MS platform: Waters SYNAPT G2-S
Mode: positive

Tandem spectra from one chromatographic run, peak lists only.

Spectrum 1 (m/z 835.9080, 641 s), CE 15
221.087 / 100, 356.069 / 88, 355.068 / 81, 828.975 / 75, 828.463 / 57, 835.911 / 48, 149.048 / 46, 341.020 / 42, 340.133 / 42, 431.087 / 40, 357.064 / 39, 282.051 / 38, 281.053 / 38, 283.042 / 38

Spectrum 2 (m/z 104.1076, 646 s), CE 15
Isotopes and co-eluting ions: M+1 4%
104.106 / 100, 100.343 / 25, 100.460 / 20, 101.317 / 12

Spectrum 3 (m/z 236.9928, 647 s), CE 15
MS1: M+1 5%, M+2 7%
125.001 / 100, 166.064 / 20, 221.201 / 17, 196.979 / 13, 193.109 / 12, 148.049 / 10, 181.029 / 9, 132.069 / 9, 137.094 / 8, 134.120 / 8, 121.043 / 7, 141.073 / 7, 200.094 / 7, 124.088 / 6

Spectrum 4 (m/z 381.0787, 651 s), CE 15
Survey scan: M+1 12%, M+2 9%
140.036 / 100, 122.024 / 85, 256.825 / 66, 136.063 / 56, 110.070 / 55, 381.080 / 53, 227.060 / 52, 134.024 / 41, 210.873 / 41, 122.061 / 40, 157.063 / 38, 151.077 / 38, 225.057 / 37, 207.236 / 36

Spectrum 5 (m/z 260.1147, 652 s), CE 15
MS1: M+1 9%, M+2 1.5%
125.000 / 100, 104.108 / 65, 105.111 / 61, 126.004 / 38, 185.077 / 27, 127.005 / 23, 167.066 / 16, 166.063 / 16, 184.072 / 11, 184.077 / 9, 100.989 / 9, 186.080 / 8, 106.113 / 4

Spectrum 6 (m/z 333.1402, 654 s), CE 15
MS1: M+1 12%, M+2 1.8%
115.087 / 100, 158.082 / 79, 333.139 / 65, 116.071 / 52, 159.076 / 42, 113.072 / 39, 157.097 / 34, 114.056 / 31, 158.093 / 25, 164.082 / 20, 112.076 / 19, 210.087 / 18, 112.088 / 15, 200.102 / 14

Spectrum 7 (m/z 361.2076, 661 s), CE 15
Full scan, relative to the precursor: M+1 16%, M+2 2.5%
305.084 / 100, 203.054 / 22, 130.087 / 10, 203.049 / 7, 129.102 / 7, 143.032 / 7, 306.086 / 6, 190.143 / 5, 248.160 / 5, 127.035 / 5, 268.301 / 4

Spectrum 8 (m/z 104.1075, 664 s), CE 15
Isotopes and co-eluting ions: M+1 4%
104.108 / 100

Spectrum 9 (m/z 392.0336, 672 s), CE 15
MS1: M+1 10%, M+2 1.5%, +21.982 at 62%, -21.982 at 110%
374.023 / 100, 124.938 / 75, 290.085 / 56, 392.032 / 55, 375.025 / 17, 256.979 / 16, 142.948 / 15, 291.091 / 8, 180.026 / 7

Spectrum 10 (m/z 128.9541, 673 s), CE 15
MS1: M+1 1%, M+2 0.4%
128.956 / 100, 128.951 / 87

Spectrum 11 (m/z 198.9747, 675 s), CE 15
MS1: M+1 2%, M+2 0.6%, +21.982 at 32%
155.162 / 100, 191.180 / 85, 100.961 / 69, 101.049 / 62, 117.914 / 57, 130.018 / 57, 108.863 / 56, 111.134 / 47, 173.900 / 43, 138.179 / 39, 181.045 / 36, 129.047 / 35, 195.829 / 35, 120.862 / 32

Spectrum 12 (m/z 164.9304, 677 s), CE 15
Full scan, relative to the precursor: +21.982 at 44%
158.963 / 100, 152.109 / 69, 164.931 / 67

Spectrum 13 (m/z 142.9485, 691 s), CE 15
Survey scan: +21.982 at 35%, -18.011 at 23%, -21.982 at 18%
127.055 / 100, 113.349 / 62, 129.037 / 48, 125.306 / 38

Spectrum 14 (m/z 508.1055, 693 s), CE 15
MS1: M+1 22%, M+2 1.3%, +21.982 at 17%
136.062 / 100, 200.934 / 14, 348.071 / 12, 293.098 / 10, 315.080 / 10, 459.133 / 10, 437.151 / 9, 250.093 / 7, 285.069 / 6, 296.954 / 6, 413.060 / 5, 177.032 / 5, 395.045 / 5, 357.067 / 5

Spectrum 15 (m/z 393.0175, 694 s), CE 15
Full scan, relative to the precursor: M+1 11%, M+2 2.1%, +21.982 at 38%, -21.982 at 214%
181.010 / 100, 142.949 / 68, 256.980 / 52, 159.028 / 24, 124.938 / 24, 393.018 / 14, 238.969 / 7, 257.983 / 4

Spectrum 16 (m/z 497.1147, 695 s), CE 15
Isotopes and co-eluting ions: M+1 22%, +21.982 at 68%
136.063 / 100, 202.992 / 54, 137.047 / 19, 436.977 / 16, 437.154 / 16, 164.930 / 15, 436.987 / 10, 137.065 / 8, 177.033 / 7, 293.097 / 7, 261.127 / 6, 186.913 / 6, 380.199 / 6, 114.037 / 5

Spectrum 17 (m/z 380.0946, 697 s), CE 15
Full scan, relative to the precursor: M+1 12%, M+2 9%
380.094 / 100, 260.056 / 30, 164.930 / 23, 280.975 / 12, 128.954 / 12, 189.024 / 12, 247.075 / 9, 293.803 / 9, 201.060 / 9, 186.914 / 8, 196.957 / 8, 353.133 / 8, 301.043 / 8, 159.126 / 7

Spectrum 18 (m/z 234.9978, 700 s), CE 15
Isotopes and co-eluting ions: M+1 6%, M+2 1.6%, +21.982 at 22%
126.056 / 100, 147.042 / 96, 175.053 / 85, 202.078 / 76, 102.095 / 67, 179.083 / 67, 222.134 / 65, 164.929 / 62, 135.026 / 58, 190.092 / 58, 162.101 / 53, 196.104 / 53, 176.929 / 51, 151.958 / 49

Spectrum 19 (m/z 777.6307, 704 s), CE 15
672.840 / 100, 777.623 / 82, 718.388 / 67, 428.031 / 47, 759.307 / 36, 213.088 / 34, 773.890 / 34, 110.071 / 33, 694.633 / 33, 363.211 / 32, 763.605 / 32, 171.080 / 31, 737.336 / 31, 494.262 / 27

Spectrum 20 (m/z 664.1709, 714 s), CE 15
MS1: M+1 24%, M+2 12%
437.152 / 100, 566.194 / 50, 293.099 / 34, 664.170 / 25, 438.155 / 19, 231.044 / 12, 535.128 / 12, 567.197 / 12, 177.033 / 12, 439.149 / 9, 261.127 / 8, 184.097 / 8, 259.111 / 8, 142.087 / 7

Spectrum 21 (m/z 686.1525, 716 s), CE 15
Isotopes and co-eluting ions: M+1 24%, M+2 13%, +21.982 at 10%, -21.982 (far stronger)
686.152 / 100, 557.110 / 70, 459.133 / 64, 588.175 / 60, 315.081 / 50, 413.057 / 33, 347.081 / 19, 403.071 / 16, 333.091 / 14, 429.123 / 13, 589.177 / 13, 668.141 / 13, 460.135 / 12, 558.113 / 11

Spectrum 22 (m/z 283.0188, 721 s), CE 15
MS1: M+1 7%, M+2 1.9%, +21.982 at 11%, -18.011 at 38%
133.844 / 100, 142.088 / 60, 130.030 / 53, 178.964 / 50, 102.038 / 44, 250.966 / 43, 261.128 / 38, 213.121 / 35, 107.052 / 32, 240.103 / 30, 137.063 / 30, 109.054 / 29, 184.098 / 28, 265.019 / 28

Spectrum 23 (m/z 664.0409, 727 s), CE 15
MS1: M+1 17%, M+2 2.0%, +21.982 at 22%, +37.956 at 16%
314.964 / 100, 450.017 / 74, 147.092 / 43, 437.151 / 32, 334.031 / 28, 136.062 / 23, 330.059 / 20, 312.048 / 19, 266.943 / 18, 200.934 / 18, 293.099 / 13, 296.953 / 13, 566.197 / 12, 198.976 / 10

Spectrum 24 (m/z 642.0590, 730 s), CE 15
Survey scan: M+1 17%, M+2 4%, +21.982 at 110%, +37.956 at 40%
136.062 / 100, 428.036 / 39, 137.066 / 9, 429.039 / 6

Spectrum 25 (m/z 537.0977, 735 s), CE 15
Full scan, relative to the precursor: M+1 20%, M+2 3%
136.062 / 100, 437.152 / 19, 293.099 / 8, 177.033 / 7, 428.036 / 6, 508.001 / 6, 261.127 / 6, 231.043 / 5, 130.051 / 5, 137.065 / 5, 131.046 / 5, 410.026 / 4

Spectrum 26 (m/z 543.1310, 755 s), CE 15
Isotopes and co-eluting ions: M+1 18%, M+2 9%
543.132 / 100, 542.149 / 2

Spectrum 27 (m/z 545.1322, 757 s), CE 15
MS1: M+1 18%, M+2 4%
545.133 / 100, 518.300 / 3, 340.196 / 3, 221.060 / 2, 138.056 / 2, 199.069 / 2, 129.103 / 2, 177.036 / 2, 510.078 / 2, 528.316 / 2, 126.053 / 2, 166.053 / 2, 220.094 / 2, 426.174 / 1

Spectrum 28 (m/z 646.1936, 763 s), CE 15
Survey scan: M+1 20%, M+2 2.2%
142.027 / 100, 185.098 / 51, 136.062 / 46, 567.774 / 19, 238.070 / 16, 617.985 / 13, 103.059 / 12, 127.035 / 12, 129.105 / 12, 241.080 / 12, 229.087 / 12, 155.083 / 10, 355.082 / 10, 519.812 / 10

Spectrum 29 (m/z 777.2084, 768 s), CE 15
177.033 / 100, 130.050 / 95, 231.046 / 85, 238.069 / 85, 231.041 / 76, 232.046 / 67, 233.038 / 66, 356.078 / 56, 136.063 / 52, 551.128 / 43, 628.057 / 40, 421.083 / 39, 691.934 / 39, 552.133 / 39

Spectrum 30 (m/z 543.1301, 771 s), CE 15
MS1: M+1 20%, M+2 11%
543.132 / 100, 415.216 / 10, 136.064 / 8, 178.070 / 8, 493.241 / 6, 413.228 / 5, 216.263 / 5, 102.055 / 5, 283.142 / 5, 199.104 / 5, 500.461 / 5, 180.111 / 4, 294.310 / 4, 416.220 / 4

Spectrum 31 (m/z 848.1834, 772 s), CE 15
120.082 / 100, 846.246 / 58, 784.588 / 54, 844.321 / 53, 136.076 / 52, 129.103 / 50, 120.078 / 50, 221.096 / 47, 809.991 / 47, 823.946 / 44, 834.423 / 44, 817.877 / 44, 155.081 / 41, 757.526 / 40

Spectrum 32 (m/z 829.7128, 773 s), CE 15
355.069 / 100, 341.020 / 71, 129.104 / 48, 266.997 / 45, 281.055 / 43, 754.617 / 37, 221.083 / 31, 356.067 / 29, 281.049 / 29, 207.033 / 25, 825.716 / 25, 110.072 / 24, 769.742 / 24, 754.705 / 23

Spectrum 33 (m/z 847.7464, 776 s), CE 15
802.704 / 100, 845.859 / 90, 694.668 / 75, 167.083 / 68, 846.240 / 67, 772.536 / 65, 837.678 / 65, 827.809 / 64, 410.209 / 63, 497.236 / 63, 226.117 / 63, 817.921 / 61, 841.753 / 60, 120.082 / 60

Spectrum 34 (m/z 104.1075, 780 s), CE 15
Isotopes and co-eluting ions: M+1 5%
104.108 / 100

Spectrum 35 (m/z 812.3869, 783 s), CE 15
778.844 / 100, 806.831 / 84, 213.142 / 83, 110.997 / 78, 129.103 / 78, 467.903 / 65, 751.237 / 60, 806.721 / 60, 166.797 / 59, 740.070 / 59, 607.006 / 57, 245.035 / 56, 763.680 / 55, 194.969 / 54

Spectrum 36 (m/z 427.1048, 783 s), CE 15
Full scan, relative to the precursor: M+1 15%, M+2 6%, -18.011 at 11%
244.041 / 100, 136.062 / 75, 184.967 / 45, 158.952 / 18, 350.023 / 12, 166.957 / 8, 245.041 / 7, 182.185 / 6, 409.092 / 5, 305.992 / 5, 119.034 / 5, 158.872 / 4

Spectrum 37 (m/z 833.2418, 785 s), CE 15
355.071 / 100, 281.051 / 70, 221.083 / 50, 267.000 / 31, 222.031 / 27, 355.061 / 25, 120.080 / 25, 357.065 / 24, 341.016 / 22, 282.053 / 21, 207.031 / 20, 326.964 / 19, 342.020 / 18, 294.839 / 18

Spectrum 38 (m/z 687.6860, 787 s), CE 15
129.102 / 100, 184.075 / 50, 687.693 / 49, 136.077 / 42, 503.207 / 35, 662.854 / 34, 687.679 / 32, 656.513 / 31, 670.967 / 30, 222.119 / 30, 343.013 / 28, 641.814 / 27, 630.395 / 27, 120.082 / 26

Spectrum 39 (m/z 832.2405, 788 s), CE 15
355.069 / 100, 281.052 / 77, 221.085 / 39, 356.070 / 39, 267.000 / 38, 147.066 / 24, 832.247 / 20, 341.018 / 19, 110.070 / 19, 120.081 / 18, 326.965 / 18, 222.087 / 15, 386.987 / 15, 429.083 / 12

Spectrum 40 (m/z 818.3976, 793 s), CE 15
811.404 / 100, 778.037 / 67, 778.371 / 65, 777.385 / 57, 777.712 / 57, 682.354 / 48, 667.343 / 47, 129.102 / 46, 226.119 / 46, 778.700 / 43, 806.239 / 43, 681.344 / 39, 788.023 / 37, 120.082 / 37

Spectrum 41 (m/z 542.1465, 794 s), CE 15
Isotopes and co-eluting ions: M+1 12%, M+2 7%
542.147 / 100, 321.057 / 11, 422.109 / 7, 270.088 / 6, 426.170 / 4, 129.102 / 3, 424.100 / 3, 506.281 / 3, 422.096 / 2, 524.884 / 2, 175.123 / 2, 192.062 / 2, 127.040 / 2, 298.024 / 2

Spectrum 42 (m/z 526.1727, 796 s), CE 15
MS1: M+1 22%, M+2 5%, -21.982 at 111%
305.084 / 100, 526.170 / 32, 406.130 / 12, 306.091 / 8, 143.032 / 8, 306.083 / 6

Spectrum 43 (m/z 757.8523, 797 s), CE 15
281.052 / 100, 341.018 / 46, 326.963 / 26, 221.084 / 24, 207.033 / 22, 147.065 / 20, 342.020 / 20, 266.997 / 16, 429.089 / 14, 355.068 / 14, 324.987 / 12, 184.075 / 11, 282.047 / 11, 282.053 / 11

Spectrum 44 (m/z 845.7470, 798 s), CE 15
110.072 / 100, 129.101 / 71, 748.621 / 42, 842.424 / 42, 738.096 / 41, 827.470 / 40, 770.087 / 39, 790.553 / 39, 828.086 / 38, 799.411 / 34, 764.957 / 34, 835.145 / 33, 609.306 / 32, 835.588 / 31

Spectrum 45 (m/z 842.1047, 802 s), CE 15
129.102 / 100, 809.263 / 58, 812.592 / 54, 110.071 / 52, 812.431 / 51, 761.069 / 51, 833.407 / 46, 837.247 / 45, 327.168 / 44, 837.212 / 44, 815.986 / 43, 664.347 / 43, 770.398 / 40, 813.142 / 39

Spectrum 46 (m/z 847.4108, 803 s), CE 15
793.405 / 100, 807.722 / 94, 844.773 / 94, 788.429 / 94, 821.445 / 93, 110.074 / 87, 840.428 / 81, 847.423 / 80, 129.102 / 77, 807.554 / 76, 755.393 / 73, 824.417 / 71, 826.398 / 68, 842.471 / 68

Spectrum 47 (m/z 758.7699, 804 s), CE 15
281.051 / 100, 341.018 / 43, 207.032 / 28, 129.102 / 21, 147.065 / 17, 355.073 / 17, 282.050 / 16, 245.076 / 16, 227.064 / 15, 221.084 / 14, 110.073 / 14, 316.113 / 13, 342.018 / 13, 283.050 / 12

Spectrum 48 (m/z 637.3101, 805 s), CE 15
129.103 / 100, 637.306 / 55, 226.120 / 37, 637.319 / 26, 213.087 / 21, 631.306 / 19, 209.093 / 13, 240.133 / 11, 244.127 / 10, 191.999 / 10, 222.120 / 9, 185.092 / 9, 631.645 / 7, 632.307 / 7

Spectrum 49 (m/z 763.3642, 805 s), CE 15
129.102 / 100, 750.855 / 85, 110.070 / 79, 608.311 / 62, 696.896 / 60, 227.068 / 52, 719.181 / 51, 201.123 / 48, 268.991 / 47, 292.170 / 46, 727.614 / 45, 760.927 / 44, 227.103 / 43, 212.138 / 43

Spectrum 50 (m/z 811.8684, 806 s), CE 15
110.071 / 100, 129.102 / 85, 136.076 / 71, 779.524 / 70, 642.317 / 62, 782.404 / 59, 705.105 / 57, 802.676 / 53, 804.496 / 44, 786.041 / 38, 800.979 / 37, 522.069 / 36, 751.876 / 36, 808.428 / 35

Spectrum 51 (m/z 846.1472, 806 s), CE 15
113.919 / 100, 110.072 / 90, 841.181 / 66, 768.617 / 65, 136.074 / 65, 120.082 / 64, 792.989 / 59, 129.103 / 57, 804.979 / 56, 844.303 / 55, 830.578 / 53, 676.072 / 52, 226.119 / 51, 839.493 / 49

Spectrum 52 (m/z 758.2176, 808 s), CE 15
281.050 / 100, 341.017 / 37, 221.084 / 24, 282.051 / 23, 207.031 / 22, 719.335 / 19, 283.047 / 19, 743.792 / 18, 129.104 / 17, 147.066 / 15, 457.286 / 14, 342.014 / 13, 343.019 / 12, 415.034 / 12

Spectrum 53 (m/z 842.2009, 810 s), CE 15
129.103 / 100, 110.071 / 83, 838.525 / 56, 789.024 / 54, 840.413 / 47, 840.560 / 46, 763.976 / 43, 804.276 / 43, 145.061 / 40, 821.397 / 40, 583.656 / 38, 794.210 / 37, 787.639 / 37, 790.698 / 37

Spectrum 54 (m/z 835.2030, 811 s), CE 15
110.071 / 100, 129.102 / 92, 355.071 / 76, 281.050 / 59, 829.014 / 50, 221.085 / 48, 343.013 / 47, 822.495 / 47, 678.990 / 39, 828.372 / 38, 801.882 / 36, 357.064 / 36, 817.016 / 35, 819.385 / 35

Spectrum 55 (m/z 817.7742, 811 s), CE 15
790.412 / 100, 110.073 / 88, 799.432 / 82, 130.050 / 73, 120.081 / 70, 129.102 / 66, 813.067 / 59, 769.355 / 56, 738.186 / 54, 136.064 / 51, 758.860 / 51, 809.892 / 47, 543.742 / 47, 758.358 / 45

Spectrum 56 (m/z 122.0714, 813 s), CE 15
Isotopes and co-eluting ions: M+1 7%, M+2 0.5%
118.136 / 100

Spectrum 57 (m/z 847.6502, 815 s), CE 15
110.072 / 100, 823.432 / 89, 129.103 / 87, 136.077 / 64, 829.312 / 63, 755.872 / 54, 120.081 / 53, 832.900 / 52, 617.515 / 51, 831.813 / 49, 823.042 / 46, 793.635 / 45, 812.328 / 45, 796.629 / 43

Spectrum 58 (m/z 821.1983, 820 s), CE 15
110.072 / 100, 129.102 / 71, 136.063 / 67, 235.120 / 29, 797.747 / 28, 169.136 / 27, 810.803 / 24, 155.083 / 24, 808.285 / 24, 796.375 / 23, 814.180 / 22, 809.936 / 22, 794.575 / 22, 130.051 / 22

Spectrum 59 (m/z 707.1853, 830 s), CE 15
707.186 / 100, 705.187 / 1, 129.105 / 1, 110.071 / 1, 144.078 / 1, 129.066 / 1, 169.134 / 1, 107.897 / 1, 244.307 / 1, 142.878 / 1, 126.056 / 1, 292.960 / 1, 213.255 / 1, 701.186 / 1

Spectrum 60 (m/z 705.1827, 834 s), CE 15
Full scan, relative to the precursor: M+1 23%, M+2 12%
705.184 / 100

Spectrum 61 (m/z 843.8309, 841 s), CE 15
110.072 / 100, 120.082 / 92, 129.104 / 87, 788.999 / 80, 747.853 / 62, 804.436 / 57, 812.419 / 56, 839.096 / 54, 726.044 / 53, 768.376 / 50, 770.993 / 49, 809.471 / 49, 748.299 / 46, 101.073 / 46

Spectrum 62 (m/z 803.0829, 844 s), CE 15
110.072 / 100, 129.102 / 97, 726.909 / 86, 767.889 / 71, 141.103 / 54, 758.928 / 47, 730.739 / 44, 784.783 / 42, 693.458 / 41, 423.302 / 40, 774.508 / 39, 754.755 / 39, 248.150 / 38, 793.786 / 37

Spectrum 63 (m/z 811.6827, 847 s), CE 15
129.102 / 100, 780.003 / 76, 755.052 / 73, 803.469 / 65, 120.080 / 56, 110.073 / 52, 110.069 / 52, 139.931 / 50, 808.294 / 50, 739.447 / 49, 805.625 / 48, 797.414 / 46, 285.135 / 45, 796.186 / 43

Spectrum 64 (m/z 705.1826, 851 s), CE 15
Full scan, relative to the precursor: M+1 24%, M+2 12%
705.183 / 100, 704.189 / 1

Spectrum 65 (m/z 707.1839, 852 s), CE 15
707.186 / 100, 110.073 / 3, 110.061 / 3, 656.372 / 3, 167.083 / 3, 650.921 / 2, 652.361 / 2, 705.180 / 2, 214.950 / 2, 316.893 / 2, 636.375 / 2, 645.168 / 2, 684.900 / 2, 685.151 / 2

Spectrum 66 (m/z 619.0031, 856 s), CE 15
619.006 / 100, 613.321 / 13, 605.355 / 11, 613.870 / 10, 569.655 / 7, 581.322 / 7, 166.082 / 6, 129.100 / 6, 569.773 / 5, 129.104 / 5, 576.310 / 5, 168.113 / 5, 379.750 / 5, 470.977 / 5

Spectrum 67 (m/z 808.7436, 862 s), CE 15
759.993 / 100, 129.105 / 100, 110.071 / 93, 129.100 / 80, 181.063 / 65, 699.216 / 63, 805.510 / 52, 788.861 / 48, 738.386 / 47, 237.136 / 46, 760.006 / 46, 623.293 / 45, 706.397 / 45, 696.368 / 43

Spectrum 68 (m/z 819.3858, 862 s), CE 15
110.072 / 100, 767.756 / 76, 185.093 / 71, 169.099 / 68, 129.103 / 68, 136.076 / 67, 773.775 / 67, 143.082 / 58, 256.131 / 58, 759.723 / 50, 797.408 / 50, 787.986 / 50, 740.940 / 49, 100.102 / 45

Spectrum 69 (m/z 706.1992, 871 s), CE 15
706.197 / 100, 484.113 / 31, 110.073 / 23, 136.078 / 23, 484.102 / 15, 658.345 / 15, 485.118 / 14, 167.082 / 14, 235.114 / 13, 129.102 / 13, 622.096 / 13, 684.113 / 11, 665.346 / 11, 633.803 / 10

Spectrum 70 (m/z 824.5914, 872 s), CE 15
129.103 / 100, 687.265 / 80, 712.272 / 79, 358.291 / 73, 198.775 / 72, 740.711 / 69, 136.075 / 66, 815.924 / 65, 132.161 / 63, 796.585 / 62, 797.844 / 60, 815.026 / 49, 746.003 / 46, 784.910 / 46

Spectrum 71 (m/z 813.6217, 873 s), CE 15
129.103 / 100, 811.186 / 65, 120.083 / 61, 809.637 / 60, 802.761 / 57, 811.410 / 54, 780.338 / 52, 199.106 / 49, 764.656 / 48, 791.913 / 46, 110.071 / 45, 791.517 / 43, 226.121 / 43, 808.059 / 36

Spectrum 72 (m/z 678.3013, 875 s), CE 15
678.307 / 100, 110.072 / 96, 129.103 / 74, 628.841 / 71, 240.135 / 41, 575.353 / 41, 507.759 / 37, 645.736 / 37, 625.293 / 37, 332.144 / 36, 625.042 / 36, 546.831 / 35, 563.533 / 35, 668.287 / 35

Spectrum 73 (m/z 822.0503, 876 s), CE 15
129.102 / 100, 809.549 / 91, 136.076 / 79, 110.072 / 76, 799.389 / 71, 120.081 / 66, 762.361 / 65, 189.971 / 64, 816.026 / 63, 127.030 / 58, 795.200 / 54, 715.109 / 52, 139.133 / 48, 744.384 / 45

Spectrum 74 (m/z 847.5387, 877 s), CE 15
110.073 / 100, 845.421 / 97, 129.104 / 82, 819.382 / 76, 758.479 / 69, 834.318 / 67, 791.240 / 64, 845.279 / 61, 120.082 / 58, 807.414 / 56, 825.710 / 56, 676.266 / 51, 653.667 / 50, 722.035 / 49

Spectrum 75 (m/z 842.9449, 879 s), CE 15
129.104 / 100, 129.100 / 75, 120.081 / 71, 832.412 / 70, 812.578 / 67, 136.078 / 67, 840.842 / 57, 115.088 / 55, 728.839 / 53, 785.245 / 48, 110.072 / 48, 697.143 / 46, 773.829 / 46, 676.722 / 42

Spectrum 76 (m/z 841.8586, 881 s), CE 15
129.103 / 100, 837.127 / 93, 775.403 / 82, 805.741 / 82, 161.175 / 62, 798.989 / 56, 832.400 / 53, 799.897 / 50, 838.178 / 50, 763.499 / 50, 832.324 / 49, 795.274 / 46, 129.065 / 45, 110.073 / 43

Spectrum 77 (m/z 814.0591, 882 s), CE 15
110.072 / 100, 136.077 / 92, 794.866 / 70, 721.002 / 69, 809.762 / 65, 129.104 / 63, 808.148 / 60, 811.498 / 59, 129.100 / 59, 686.571 / 56, 120.083 / 54, 184.074 / 53, 809.087 / 52, 795.674 / 49

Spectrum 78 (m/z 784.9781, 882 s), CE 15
129.103 / 100, 775.202 / 93, 171.931 / 88, 184.075 / 88, 120.082 / 71, 743.377 / 64, 110.073 / 62, 779.838 / 53, 776.618 / 53, 755.664 / 51, 779.446 / 51, 685.888 / 48, 666.348 / 47, 101.071 / 45

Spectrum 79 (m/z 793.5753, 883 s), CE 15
129.102 / 100, 110.071 / 89, 120.081 / 82, 136.077 / 69, 770.385 / 51, 656.358 / 50, 718.169 / 49, 721.377 / 47, 787.432 / 42, 753.483 / 42, 602.670 / 39, 204.829 / 38, 749.371 / 37, 635.314 / 35

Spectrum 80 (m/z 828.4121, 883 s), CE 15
129.102 / 100, 764.684 / 63, 162.078 / 63, 110.071 / 58, 145.049 / 52, 764.663 / 50, 355.072 / 45, 828.415 / 43, 825.980 / 41, 226.118 / 39, 821.419 / 36, 120.080 / 36, 800.302 / 35, 704.788 / 34

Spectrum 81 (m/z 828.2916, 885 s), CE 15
129.104 / 100, 324.127 / 74, 162.077 / 71, 816.444 / 65, 828.292 / 61, 114.076 / 59, 735.797 / 59, 127.041 / 55, 110.072 / 54, 756.891 / 54, 181.841 / 52, 823.192 / 51, 785.957 / 49, 803.894 / 43

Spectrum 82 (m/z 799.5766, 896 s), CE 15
129.102 / 100, 110.072 / 46, 764.414 / 40, 755.609 / 39, 167.080 / 37, 759.947 / 37, 622.271 / 33, 782.414 / 30, 759.010 / 29, 705.125 / 28, 495.802 / 28, 780.539 / 27, 795.392 / 26, 783.406 / 25

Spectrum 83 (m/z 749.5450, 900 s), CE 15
129.107 / 100, 129.102 / 89, 120.082 / 82, 633.314 / 61, 695.375 / 51, 619.318 / 51, 745.708 / 50, 743.731 / 50, 703.335 / 48, 136.077 / 48, 663.689 / 46, 619.004 / 45, 201.126 / 43, 181.063 / 42

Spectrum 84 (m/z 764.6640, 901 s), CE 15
110.072 / 100, 129.105 / 69, 129.100 / 52, 644.862 / 47, 742.074 / 46, 141.105 / 45, 754.148 / 42, 120.082 / 40, 201.126 / 38, 724.798 / 37, 130.052 / 36, 748.716 / 33, 649.233 / 32, 549.152 / 31

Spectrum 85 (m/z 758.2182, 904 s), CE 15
281.051 / 100, 341.019 / 46, 221.085 / 38, 282.051 / 29, 207.032 / 27, 147.065 / 24, 326.965 / 22, 266.999 / 17, 415.035 / 16, 503.106 / 15, 283.049 / 14, 342.022 / 13, 355.072 / 13, 758.217 / 11

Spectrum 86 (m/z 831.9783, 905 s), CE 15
355.069 / 100, 281.051 / 67, 221.085 / 51, 266.998 / 31, 341.016 / 24, 357.067 / 16, 400.984 / 16, 326.965 / 15, 356.067 / 14, 147.066 / 13, 282.050 / 11, 415.037 / 11, 207.029 / 11, 207.036 / 10

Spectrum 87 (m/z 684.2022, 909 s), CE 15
341.018 / 100, 429.089 / 48, 221.085 / 45, 207.033 / 45, 355.068 / 39, 342.016 / 33, 281.052 / 30, 147.065 / 28, 266.999 / 26, 343.016 / 26, 430.090 / 19, 324.986 / 15, 431.082 / 14, 684.202 / 13

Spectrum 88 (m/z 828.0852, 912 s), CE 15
828.083 / 100, 129.104 / 47, 768.077 / 20, 826.030 / 18, 810.730 / 18, 644.354 / 18, 793.406 / 18, 136.074 / 16, 814.266 / 16, 819.401 / 16, 156.067 / 15, 745.400 / 15, 795.885 / 14, 681.340 / 13

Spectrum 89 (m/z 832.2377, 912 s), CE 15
355.070 / 100, 281.051 / 70, 221.085 / 46, 266.999 / 30, 356.070 / 30, 341.016 / 30, 207.034 / 19, 282.052 / 18, 357.066 / 18, 147.066 / 16, 400.984 / 15, 415.036 / 14, 429.088 / 13, 832.234 / 12

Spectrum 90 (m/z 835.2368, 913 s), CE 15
355.070 / 100, 281.051 / 90, 357.067 / 77, 221.083 / 59, 283.048 / 54, 282.051 / 46, 356.069 / 40, 266.999 / 32, 268.997 / 31, 358.068 / 28, 223.082 / 25, 147.067 / 24, 207.034 / 23, 222.084 / 23

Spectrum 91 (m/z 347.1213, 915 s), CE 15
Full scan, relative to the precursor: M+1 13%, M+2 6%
136.062 / 100, 115.136 / 34, 165.828 / 25, 136.067 / 24, 244.068 / 18, 127.124 / 16, 266.916 / 16, 145.905 / 15, 130.085 / 15, 339.012 / 15, 177.094 / 15, 194.814 / 14, 253.270 / 14, 257.271 / 13
